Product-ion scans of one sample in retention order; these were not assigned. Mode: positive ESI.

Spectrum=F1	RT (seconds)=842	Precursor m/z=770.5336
	108.080=999
	109.082=236
	113.104=86
	123.099=80
	161.121=69
	217.105=80
	401.315=69
	495.271=79
	551.330=116
	663.449=188
	685.440=61
	726.374=93
	727.377=323
	766.508=62
	768.411=89
	768.580=90
	768.672=71

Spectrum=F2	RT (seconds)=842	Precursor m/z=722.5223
	495.265=77
	496.267=36
	551.328=30
	663.448=105
	664.451=59
	685.433=999
	686.435=318
	722.519=34

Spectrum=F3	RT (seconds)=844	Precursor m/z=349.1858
	57.018=71
	105.060=65
	347.131=130
	347.167=187
	347.229=92
	349.182=999

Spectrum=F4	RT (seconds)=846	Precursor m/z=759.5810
	94.063=58
	146.117=127
	147.153=49
	162.130=42
	291.232=46
	495.268=56
	535.321=125
	536.327=72
	647.450=172
	648.442=129
	649.446=105
	663.455=67
	738.541=43
	756.664=67
	757.456=46
	757.547=46
	757.603=50
	759.571=999

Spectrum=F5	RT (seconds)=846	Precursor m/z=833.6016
	121.104=43
	146.117=69
	172.112=60
	175.124=59
	552.275=50
	553.277=69
	554.279=72
	567.299=42
	589.336=53
	719.462=64
	805.590=42
	815.581=143
	816.594=48
	829.648=51
	830.560=55
	830.622=84
	831.587=486
	833.590=999

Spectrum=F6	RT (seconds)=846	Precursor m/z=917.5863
	146.115=112
	551.263=96
	561.242=213
	565.242=146
	579.258=125
	581.247=97
	595.256=99
	621.266=540
	622.273=302
	623.250=330
	624.252=195
	639.284=261
	746.428=96
	900.558=128
	913.679=105
	914.747=111
	915.625=159
	917.581=999

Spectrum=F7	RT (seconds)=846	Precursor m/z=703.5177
	117.149=97
	122.096=135
	128.110=174
	146.119=326
	150.126=98
	177.088=88
	479.259=88
	495.272=81
	591.397=209
	592.386=159
	700.603=133
	700.652=115
	701.391=290
	701.500=129
	701.548=122
	701.599=111
	701.678=108
	703.510=999

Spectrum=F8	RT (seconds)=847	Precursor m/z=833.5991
	146.114=75
	151.117=50
	175.122=79
	207.142=59
	214.164=60
	263.192=54
	385.207=60
	553.274=91
	555.284=51
	563.460=67
	719.480=106
	790.577=52
	815.571=55
	816.587=61
	830.628=52
	831.583=498
	831.677=104
	833.590=999

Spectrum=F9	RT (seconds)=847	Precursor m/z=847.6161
	186.127=82
	202.183=48
	357.116=51
	480.341=51
	483.025=50
	492.226=55
	804.587=60
	829.590=57
	830.604=69
	843.224=54
	843.627=52
	843.701=85
	844.601=80
	844.682=78
	845.406=51
	845.612=111
	845.680=75
	847.608=999

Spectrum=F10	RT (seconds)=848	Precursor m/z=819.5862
	128.109=12
	146.118=20
	161.105=12
	186.120=17
	198.977=15
	303.871=13
	538.268=25
	539.264=20
	542.830=13
	567.290=12
	775.556=13
	815.551=15
	815.621=14
	816.562=29
	816.601=24
	817.442=21
	817.572=34
	819.580=999

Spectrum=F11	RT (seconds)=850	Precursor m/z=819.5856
	122.094=23
	131.083=13
	146.117=22
	161.105=20
	181.067=16
	198.971=13
	210.133=15
	226.954=24
	261.131=18
	539.282=17
	567.291=19
	568.308=23
	775.561=34
	791.587=16
	816.583=17
	817.443=13
	817.590=36
	819.576=999

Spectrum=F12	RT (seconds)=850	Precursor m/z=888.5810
	226.948=134
	522.315=142
	548.234=171
	549.249=377
	550.251=165
	567.313=177
	591.255=442
	592.259=155
	593.273=136
	608.263=283
	609.274=999
	610.269=374
	611.278=478
	885.566=144
	885.646=236
	886.591=181
	886.647=193
	888.568=787

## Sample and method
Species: Cyanobacteria
Acquired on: maXis
Preparation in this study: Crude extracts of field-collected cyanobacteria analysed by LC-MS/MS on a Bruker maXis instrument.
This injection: material: field-collected marine cyanobacteria crude extract; method: maXis LC-MS/MS
Dataset: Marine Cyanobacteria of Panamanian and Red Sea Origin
